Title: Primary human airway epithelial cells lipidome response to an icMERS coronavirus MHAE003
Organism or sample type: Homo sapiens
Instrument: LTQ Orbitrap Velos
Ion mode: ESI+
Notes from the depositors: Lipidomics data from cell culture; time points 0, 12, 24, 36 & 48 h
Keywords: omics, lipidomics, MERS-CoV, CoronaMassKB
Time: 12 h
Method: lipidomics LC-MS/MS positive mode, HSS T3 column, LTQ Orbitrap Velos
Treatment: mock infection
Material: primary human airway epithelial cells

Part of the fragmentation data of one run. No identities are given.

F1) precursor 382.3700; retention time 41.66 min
355.2258 100
353.6919 37
365.4367 24
363.7011 8
310.6636 6
297.7065 5
123.1391 4
326.4019 4
124.0576 2
112.1156 2
113.1201 2
151.1937 2

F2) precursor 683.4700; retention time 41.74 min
370.4031 100
314.3414 84
624.4361 64
500.4432 63
146.9816 9
155.0104 9
211.0356 7
552.6031 4
300.3267 4
327.2546 3
363.1727 3
342.3708 3
311.2989 3
581.3441 3

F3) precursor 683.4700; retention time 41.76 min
624.6479 100
665.7258 22
666.5833 18
625.6127 12
623.6177 7
664.7465 6
571.3744 4
585.8429 4
449.4883 4
500.7845 4
607.6164 3
567.6193 3
674.5152 3
552.8607 3

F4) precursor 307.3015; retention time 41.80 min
149.1832 100
251.3109 64
138.1828 52
151.1891 40
237.2731 35
81.1101 31
205.9440 23
236.2670 14
166.1631 12
167.1844 12

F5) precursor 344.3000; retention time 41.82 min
327.3656 100
297.7000 5
288.3106 4
281.3009 4
309.3760 4
284.3268 4
257.1335 3
243.2289 3
328.2270 2
286.2511 2
183.2038 2
268.1990 2
256.1596 2
334.9395 2

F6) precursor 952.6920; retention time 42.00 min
255.2488 100
227.2476 75
935.9111 23
255.9521 8
487.4945 3
515.4832 3
934.9481 3
228.1373 2
531.5540 2
790.6683 2
359.3614 2
387.4286 2
867.8662 1
271.2626 1

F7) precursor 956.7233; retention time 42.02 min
255.2825 100
227.2332 60
939.8868 11
387.3835 6
938.6727 5
359.3586 4
299.3546 4
228.2240 2
271.2777 2
431.5207 2
713.7546 1

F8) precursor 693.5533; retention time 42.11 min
184.0465 100
358.3761 15
357.3813 14
675.7166 11
652.7181 9
184.7997 9
637.4580 3
359.3801 2
635.6252 2
674.9390 2
676.7392 2
658.8598 1
567.5607 1
633.7703 1

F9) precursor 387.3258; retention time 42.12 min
331.3688 100
219.1985 49
261.3223 20
329.3298 16
135.1590 15
245.3024 12
345.3327 9
342.4237 8
219.9293 7
151.1069 6
121.0974 6
244.2110 5
341.7703 5
300.9336 5

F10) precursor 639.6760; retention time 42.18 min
621.6334 100
583.5999 63
581.6631 23
622.6512 23
579.7220 22
576.7080 19
515.5761 16
630.9036 14
582.9349 13
594.8011 12
565.5960 11
558.7430 10
584.5164 10
607.5987 10

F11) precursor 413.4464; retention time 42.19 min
394.6941 100
396.4838 69
245.2256 40
354.7785 26
329.4055 23
313.3690 21
259.2973 20
365.8599 19
273.3015 17
269.3359 16
325.6911 15
356.8160 13
283.3223 11
370.3728 10

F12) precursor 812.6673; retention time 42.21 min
207.9980 100
184.0733 77
326.3411 50
431.2701 42
375.2072 40
605.5479 29
120.9662 17
487.3327 15
627.5331 14
452.2681 5
536.0656 5
323.2519 5
467.3862 5
162.1363 5

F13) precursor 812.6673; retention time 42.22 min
487.4336 100
431.3533 11
627.7292 4
794.7050 3
488.3234 3
753.5342 3
375.3320 3
725.7697 2
208.1082 1

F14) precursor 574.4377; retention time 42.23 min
461.5294 100
487.5585 97
556.6339 71
555.7206 48
462.5477 35
319.3804 32
419.5073 32
529.3640 21
537.6724 21
292.2794 19
517.7584 19
530.6393 18
349.3998 15
518.7451 14

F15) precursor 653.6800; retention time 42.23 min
255.2316 100
621.5083 59
327.3462 14
283.2629 11
256.2342 8
133.0857 7
328.3487 6
227.2007 6
326.3461 4
284.2672 4
263.7901 4
349.2805 4
295.9272 4
438.2475 3

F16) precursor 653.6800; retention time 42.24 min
621.7579 100
635.7462 48
597.4735 29
329.2472 17
595.7057 16
636.7070 10
645.1533 8
577.6053 8
590.7136 8
608.8714 6
617.8697 6
411.5039 5
555.7617 4
421.3652 4

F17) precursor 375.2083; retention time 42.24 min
375.2084 100
319.1459 70
263.0834 16

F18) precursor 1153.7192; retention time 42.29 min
1136.1060 100
1111.7003 43
1096.0087 42
896.4685 30
981.8264 20
1016.7516 20
1041.2992 17
540.8693 14
767.5016 13
983.9817 8
818.9558 7
1012.2969 6
991.3042 5
864.4255 5

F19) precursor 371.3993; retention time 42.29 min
195.0358 100
343.3761 41
116.9679 37
353.3605 18
301.3293 18
268.9498 8
285.0098 8
283.3174 5
203.1424 5
310.9965 5
189.1278 4
300.3262 3
118.9835 3
196.0395 3

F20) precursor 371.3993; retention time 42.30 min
355.1927 100
353.4345 29
329.0979 16
259.2578 8
315.3520 6
354.3747 4
195.2119 4
330.1321 3
241.2607 3
287.2955 2
147.1204 2
311.2278 2
295.1882 2
308.3331 2

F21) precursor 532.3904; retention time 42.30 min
431.2709 100
375.2081 63
487.3330 52
319.1455 2

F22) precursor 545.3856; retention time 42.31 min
487.5023 100
528.6537 40
529.5387 33
527.6929 26
490.4853 20
489.4933 18
501.5460 14
434.4928 8
308.2700 7
221.2709 7
483.4873 6
488.5169 6
486.5368 5
511.5669 5

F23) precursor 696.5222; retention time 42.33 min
364.4297 100
678.7441 60
636.7092 36
184.1573 22
679.6954 21
659.9959 21
637.7720 15
677.9547 15
638.7674 12
659.0041 11
597.4855 10
555.7363 10
651.7997 8
615.9494 8

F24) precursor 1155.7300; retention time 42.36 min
1137.7340 100
882.8196 57
849.6367 47
795.8759 42
721.8730 38
781.9521 38
741.9320 36
534.4719 34
1119.4763 33
969.1777 30
800.7134 26
1074.5562 24
1098.2085 24
942.6357 23

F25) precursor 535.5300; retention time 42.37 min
519.2992 100
479.4292 83
503.3013 40
517.6149 38
490.5540 33
281.1125 14
489.5888 14
299.3670 9
423.4352 7
477.5624 7
527.1847 6
520.6680 5
433.6541 4
461.2967 3

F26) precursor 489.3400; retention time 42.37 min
433.2768 100
377.2142 77
376.2113 51
489.3423 29
432.2741 28
375.2079 8
123.1165 4
326.3349 3
109.1004 2
319.3015 1
163.1464 1
393.0406 1
413.2490 1
181.9739 1

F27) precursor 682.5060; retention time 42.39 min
196.2052 100
520.6269 49
504.6627 24
664.7866 11
195.0752 9
196.9619 6
503.5005 4
663.6710 4
490.6833 4
444.4517 4
665.6573 3
357.3945 3
282.2790 2
647.7760 2

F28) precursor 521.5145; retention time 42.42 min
503.6739 100
504.6591 13
491.7375 10
485.7701 4
195.1718 4
447.6875 4
433.7084 3
475.7227 3
489.7177 2
391.6523 2
251.2809 2
480.0344 2
505.4478 2
462.7233 2

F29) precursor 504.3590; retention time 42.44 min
448.4512 100
487.5580 45
447.4742 36
392.4306 13
391.4552 8
446.5413 8
219.2695 5
449.4194 5
495.8542 4
416.3347 4
282.3247 4
458.6540 3
417.3540 3
459.3748 2

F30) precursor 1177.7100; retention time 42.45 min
886.6127 100
885.6102 42
884.6075 16
1133.7179 9
1177.7069 8
1159.6985 3
724.5598 3
723.5537 2
639.1979 1
722.5558 1
